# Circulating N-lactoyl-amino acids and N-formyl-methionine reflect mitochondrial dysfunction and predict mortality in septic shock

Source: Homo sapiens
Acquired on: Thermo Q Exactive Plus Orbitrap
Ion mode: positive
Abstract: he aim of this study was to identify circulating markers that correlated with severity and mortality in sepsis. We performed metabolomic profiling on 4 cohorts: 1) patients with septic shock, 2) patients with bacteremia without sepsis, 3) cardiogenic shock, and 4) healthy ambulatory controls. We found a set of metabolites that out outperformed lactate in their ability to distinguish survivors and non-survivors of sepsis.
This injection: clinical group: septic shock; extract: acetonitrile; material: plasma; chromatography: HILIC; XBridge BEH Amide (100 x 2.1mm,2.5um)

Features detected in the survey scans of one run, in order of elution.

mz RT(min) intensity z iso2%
398.811 6.58 1.9e5 - -
260.074 6.58 1.6e5 - -
456.998 6.58 1.6e5 1 -
309.129 6.58 1.6e5 - -
377.881 6.58 1.4e5 - -
518.760 6.58 1.3e5 - -
70.065 6.58 1.2e5 - -
363.223 6.58 1.1e5 - -
622.735 6.58 1.1e5 - -
90.091 6.58 9.7e4 - -
149.056 6.58 8.0e4 - -
172.172 6.58 7.2e4 - -
85.040 6.58 7.1e4 - -
230.116 6.58 6.8e4 - -
205.126 6.58 6.8e4 - -
116.071 6.60 1.0e6 - -
114.066 6.60 6.5e5 - -
284.870 6.60 4.4e5 - -
404.818 6.60 2.1e5 - -
123.055 6.60 1.2e5 - -
119.090 6.60 1.0e5 - -
115.050 6.60 9.4e4 - -
112.051 6.60 6.5e4 - -
166.916 6.60 6.3e4 - -
84.044 6.62 8.9e5 - -
128.953 6.62 8.5e5 - -
191.102 6.62 7.4e5 1 -
407.213 6.62 6.5e5 - -
88.076 6.62 5.9e5 - -
174.087 6.62 4.2e5 1 -
204.110 6.62 3.8e5 - -
75.055 6.62 2.8e5 - -
90.055 6.62 2.7e5 - -
317.056 6.62 2.6e5 - -
180.894 6.62 2.2e5 - -
135.096 6.62 2.1e5 - -
231.097 6.62 2.0e5 - -
180.088 6.62 1.6e5 - -
261.108 6.62 1.4e5 - -
137.071 6.62 1.3e5 - -
300.844 6.62 1.2e5 - -
235.020 6.62 1.2e5 - -
247.129 6.62 9.8e4 - -
332.145 6.62 8.8e4 - -
91.054 6.62 8.6e4 - -
337.142 6.62 8.3e4 - -
243.097 6.62 6.7e4 - -
336.140 6.62 6.3e4 - -
102.091 6.64 8.4e5 - -
365.173 6.64 5.6e5 1 -
233.113 6.64 4.2e5 - -
318.129 6.64 3.2e5 - -
286.140 6.64 2.8e5 - -
241.129 6.64 2.4e5 - -
481.132 6.64 1.5e5 - -
262.104 6.64 1.5e5 - -
221.077 6.64 8.5e4 - -
159.076 6.66 1.1e6 - -
351.158 6.66 8.5e5 - -
332.057 6.66 6.8e5 - -
143.081 6.66 6.1e5 - -
86.060 6.66 3.0e5 - -
101.071 6.66 3.0e5 - -
78.768 6.66 2.5e5 - -
88.039 6.66 2.5e5 - -
158.092 6.66 2.5e5 - -
127.050 6.66 2.0e5 - -
124.038 6.66 1.4e5 - -
212.043 6.66 8.3e4 - -
110.060 6.66 6.9e4 - -
75.947 6.68 3.5e5 - -
217.082 6.68 2.6e5 - -
347.014 6.68 2.6e5 - -
203.103 6.68 1.8e5 - -
85.076 6.68 1.5e5 - -
915.225 6.70 1.2e6 1 -
349.017 6.70 4.9e5 - -
73.398 6.70 2.2e5 - -
236.089 6.70 1.6e5 - -
97.076 6.70 1.1e5 - -
114.055 6.72 1.2e6 - -
351.149 6.72 1.0e6 - -
86.060 6.72 8.5e5 - -
88.039 6.72 7.6e5 - -
645.117 6.72 6.7e5 - -
627.127 6.72 4.9e5 - -
429.011 6.72 3.9e5 - -
390.082 6.72 3.1e5 - -
134.045 6.72 2.3e5 - -
638.099 6.72 2.1e5 - -
73.524 6.72 2.1e5 - -
101.047 6.72 1.9e5 - -
113.071 6.72 1.8e5 - -
125.986 6.72 1.4e5 - -
371.075 6.74 9.4e5 - -
287.054 6.74 9.1e5 - -
73.273 6.74 8.6e5 - -
349.054 6.74 7.0e5 - -
991.118 6.74 6.6e5 1 -
665.075 6.74 6.5e5 - -
73.452 6.74 6.3e5 - -
307.113 6.74 4.8e5 - -
166.026 6.74 4.8e5 - -
331.547 6.74 4.7e5 - -
175.031 6.74 4.2e5 - -
328.081 6.74 4.2e5 - -
661.582 6.74 4.0e5 - -
146.044 6.74 3.9e5 - -
507.055 6.74 3.3e5 - -
339.035 6.74 3.3e5 - -
82.759 6.74 3.2e5 - -
376.063 6.74 3.0e5 - -
676.046 6.74 2.7e5 - -
176.055 6.74 1.6e5 - -
99.092 6.74 9.1e4 - -
83.060 6.75 4.1e5 - -
140.001 6.77 1.6e5 - -
344.014 6.77 1.2e5 - -
203.139 6.79 4.6e5 - -
315.104 6.79 4.5e5 - -
683.064 6.79 3.0e5 - -
646.120 6.79 2.0e5 - -
192.032 6.79 1.9e5 - -
351.013 6.79 1.8e5 - -
429.022 6.79 1.7e5 - -
118.050 6.79 1.0e5 - -
721.102 6.79 9.7e4 - -
118.068 6.79 6.7e4 - -
315.099 6.81 1.0e6 - -
80.049 6.81 4.5e5 - -
83.060 6.81 4.0e5 - -
369.001 6.81 2.5e5 - -
315.110 6.81 2.3e5 - -
393.057 6.81 2.1e5 - -
523.072 6.81 1.7e5 - -
975.154 6.81 1.4e5 - -
145.097 6.81 1.2e5 - -
309.093 6.81 6.9e4 - -
315.095 6.83 7.3e5 - -
315.055 6.83 3.2e5 - -
268.102 6.83 1.6e5 - -
363.223 6.83 1.3e5 - -
137.071 6.83 1.2e5 - -
731.729 6.83 1.1e5 2 -
256.300 6.83 1.1e5 - -
287.146 6.83 9.3e4 - -
104.107 6.83 8.0e4 - -
276.119 6.83 7.1e4 - -
705.046 6.83 7.1e4 - -
241.070 6.85 7.1e5 - -
114.091 6.85 4.6e5 - -
407.213 6.85 3.9e5 1 -
375.008 6.85 3.5e5 - -
74.096 6.85 3.5e5 - -
317.056 6.85 3.0e5 - -
75.055 6.85 2.9e5 - -
667.099 6.85 2.3e5 1 -
629.152 6.85 2.2e5 1 -
163.116 6.85 1.9e5 - -
215.016 6.85 1.5e5 - -
336.139 6.85 1.0e5 - -
264.119 6.85 9.7e4 - -
266.159 6.85 8.8e4 - -
689.081 6.85 7.8e4 - -
263.088 6.85 6.6e4 - -
451.203 6.87 5.0e5 1 -
128.953 6.87 3.7e5 - -
323.181 6.87 3.6e5 - -
329.201 6.87 2.2e5 - -
451.167 6.87 1.8e5 - -
481.132 6.87 1.4e5 - -
403.084 6.87 1.4e5 - -
72.081 6.87 1.3e5 - -
315.268 6.87 1.2e5 - -
409.103 6.87 8.7e4 - -
204.110 6.87 7.3e4 - -
390.982 6.87 6.9e4 - -
282.057 6.89 4.8e5 1 12
473.148 6.89 2.9e5 - -
73.076 6.89 9.3e4 - -
651.134 6.89 7.1e4 - -
367.207 6.89 6.9e4 - -
177.087 6.91 8.7e5 1 -
337.061 6.91 8.1e5 1 -
157.061 6.91 6.2e5 1 -
74.096 6.91 3.2e5 - -
351.212 6.91 3.1e5 1 -
419.177 6.91 2.9e5 1 -
359.043 6.91 2.8e5 - -
176.103 6.91 2.4e5 - -
357.233 6.91 1.7e5 - -
353.036 6.91 1.2e5 - -
381.025 6.91 1.0e5 - -
437.187 6.91 9.3e4 - -
394.145 6.91 8.0e4 - -
221.132 6.91 6.6e4 - -
174.087 6.93 2.9e5 - -
257.074 6.93 2.7e5 - -
347.017 6.93 1.6e5 - -
241.571 6.93 1.6e5 - -
367.991 6.93 1.4e5 - -
135.095 6.93 1.4e5 - -
342.188 6.93 1.4e5 - -
450.158 6.93 1.0e5 - -
396.989 6.93 9.5e4 - -
176.066 6.93 7.7e4 - -
258.980 6.93 6.8e4 - -
129.102 6.95 7.8e5 1 -
232.140 6.95 1.6e5 - -
356.249 6.95 8.1e4 - -
300.167 6.97 1.5e5 - -
350.228 6.97 1.4e5 - -
317.132 6.99 8.5e4 - -
110.071 7.01 1.1e6 1 -
239.139 7.01 4.1e5 1 -
332.193 7.01 1.6e5 - -
255.047 7.01 1.6e5 - -
148.080 7.01 1.1e5 - -
142.939 7.01 8.9e4 - -
155.043 7.01 6.7e4 - -
436.142 7.01 6.6e4 - -
247.140 7.03 3.1e5 - -
331.147 7.03 1.8e5 - -
347.121 7.03 8.8e4 - -
277.029 7.03 6.9e4 - -
320.034 7.03 6.7e4 - -
315.185 7.06 1.3e6 1 -
291.155 7.06 3.3e5 1 -
297.175 7.06 2.2e5 - -
219.134 7.06 1.8e5 - -
359.124 7.06 1.1e5 - -
314.182 7.06 8.4e4 - -
375.098 7.06 6.5e4 - -
278.987 7.08 9.9e5 1 12
122.081 7.08 9.1e5 - -
284.995 7.08 4.3e5 - -
304.161 7.08 8.6e4 - -
324.165 7.08 8.5e4 - -
430.161 7.08 6.3e4 - -
169.058 7.10 1.7e5 - -
306.977 7.10 1.4e5 - -
527.158 7.10 9.5e4 - -
185.032 7.10 8.6e4 - -
300.969 7.10 8.0e4 - -
522.202 7.12 1.0e5 - -
322.076 7.12 8.5e4 - -
233.149 7.16 8.7e5 1 4
144.102 7.16 9.9e4 - -
150.058 7.16 7.7e4 - -
148.060 7.16 7.4e4 - -
223.075 7.18 4.1e5 1 -
226.116 7.18 3.4e5 1 -
182.081 7.18 2.2e5 - -
242.090 7.18 1.9e5 - -
261.030 7.18 8.4e4 - -
204.134 7.20 7.3e5 1 -
196.010 7.20 4.2e5 - -
193.010 7.20 2.1e5 - -
120.011 7.20 8.5e4 - -
76.039 7.20 6.3e4 - -
302.134 7.22 9.3e5 1 -
724.722 7.22 7.6e5 2 -
120.066 7.22 3.5e5 - -
224.113 7.22 2.3e5 - -
93.065 7.22 2.1e5 - -
133.061 7.22 2.0e5 - -
166.086 7.22 1.7e5 - -
245.057 7.22 1.6e5 - -
106.050 7.22 1.3e5 - -
120.081 7.22 9.6e4 - -
132.102 7.22 9.4e4 - -
146.027 7.22 6.4e4 - -
109.060 7.25 1.3e5 - -
276.155 7.25 1.1e5 - -
370.073 7.25 9.0e4 - -
178.059 7.27 1.5e5 - -
184.073 7.31 5.1e5 1 -
427.095 7.33 7.2e4 - -
304.161 7.35 2.2e5 1 -
246.095 7.35 6.9e4 - -
142.948 7.42 5.5e5 - -
288.166 7.42 1.9e5 - -
279.154 7.42 1.9e5 1 -
263.160 7.42 1.3e5 - -
260.143 7.42 8.5e4 - -
184.108 7.46 7.1e4 - -
262.140 7.48 8.1e4 - -
164.921 7.51 1.1e5 - -
172.108 7.55 2.3e5 1 -
70.065 7.55 1.0e5 - -
375.223 7.55 9.9e4 - -
188.115 7.55 7.5e4 - -
142.948 7.57 7.0e5 - -
204.148 7.57 6.2e5 1 -
158.129 7.57 3.5e5 - -
236.998 7.57 2.1e5 - -
180.904 7.57 1.9e5 - -
186.912 7.57 1.7e5 - -
168.946 7.57 1.1e5 - -
244.165 7.57 1.1e5 1 -
71.060 7.57 1.0e5 - -
234.918 7.57 9.3e4 - -
155.129 7.57 8.9e4 - -
225.132 7.57 7.2e4 - -
399.144 7.65 4.3e5 1 -
242.642 7.68 9.0e4 2 -
136.062 7.74 1.1e5 - -
142.948 7.81 7.9e5 - -
147.076 7.81 7.9e5 - -
164.930 7.81 6.2e5 - -
144.927 7.81 4.3e5 - -
188.139 7.83 5.4e5 1 -
75.055 7.83 3.6e5 - -
262.907 7.83 1.5e5 - -
279.686 7.83 1.4e5 2 -
242.907 7.83 6.6e4 - -
174.124 7.85 3.8e5 - -
389.973 7.87 8.1e4 - -
221.149 7.89 2.7e5 1 -
220.925 7.89 1.5e5 - -
289.150 7.89 8.3e4 - -
187.119 7.92 2.0e5 - -
173.103 7.94 3.3e5 1 -
70.065 8.04 5.3e5 - -
158.092 8.04 4.9e5 - -
129.066 8.04 3.3e5 - -
144.113 8.04 1.0e5 - -
116.066 8.04 7.9e4 - -
295.077 8.04 7.6e4 - -
217.053 8.04 7.2e4 - -
219.083 8.06 3.4e5 - -
145.108 8.06 2.0e5 - -
175.195 8.06 1.3e5 - -
146.092 8.06 1.0e5 - -
148.108 8.06 8.4e4 - -
129.113 8.06 8.4e4 - -
133.091 8.06 6.6e4 - -
197.101 8.09 1.2e6 1 -
177.061 8.09 3.9e5 - -
112.087 8.09 2.3e5 - -
85.076 8.09 2.2e5 - -
275.038 8.09 1.1e5 - -
235.057 8.09 9.7e4 - -
297.020 8.09 8.1e4 - -
102.091 8.11 1.0e6 - -
158.092 8.11 6.2e5 - -
349.230 8.11 2.4e5 1 -
213.074 8.11 1.7e5 - -
157.108 8.11 1.5e5 - -
218.150 8.11 8.8e4 - -
137.071 8.11 8.0e4 - -
371.212 8.11 7.9e4 - -
179.090 8.11 7.9e4 - -
85.040 8.11 7.4e4 - -
191.139 8.13 6.9e5 1 -
129.102 8.13 4.4e5 1 42
128.070 8.13 4.2e5 - -
155.079 8.13 4.2e5 1 -
98.060 8.13 9.7e4 - -
118.075 8.13 7.9e4 - -
70.065 8.15 6.6e5 1 -
252.134 8.15 1.9e5 - -
175.106 8.15 1.4e5 - -
114.103 8.15 7.1e4 - -
114.091 8.17 4.5e5 - -
189.149 8.17 1.6e5 - -
97.076 8.17 1.6e5 - -
175.041 8.17 1.5e5 - -
345.148 8.17 1.3e5 - -
159.610 8.17 1.2e5 - -
175.144 8.17 1.2e5 - -
171.053 8.17 9.5e4 - -
74.023 8.17 9.4e4 - -
279.202 8.17 8.1e4 - -
485.143 8.17 7.0e4 - -
205.129 8.19 1.2e6 - -
162.132 8.19 1.0e6 1 -
117.074 8.19 8.2e5 - -
129.102 8.19 6.3e5 1 -
75.055 8.19 4.0e5 - -
289.053 8.19 2.6e5 - -
359.164 8.19 2.4e5 1 -
183.110 8.19 2.1e5 - -
207.051 8.19 2.0e5 - -
311.035 8.19 1.6e5 - -
134.094 8.19 1.1e5 - -
101.107 8.19 9.6e4 - -
327.008 8.19 9.1e4 - -
175.134 8.19 8.5e4 - -
231.069 8.19 7.3e4 - -
142.086 8.19 7.2e4 - -
134.100 8.21 8.5e5 1 -
128.071 8.21 7.9e5 1 -
99.092 8.21 6.1e5 1 -
98.096 8.21 3.5e5 - -
190.157 8.21 2.0e5 - -
114.055 8.21 1.8e5 - -
185.069 8.21 1.8e5 - -
113.107 8.21 1.2e5 - -
117.102 8.21 1.2e5 - -
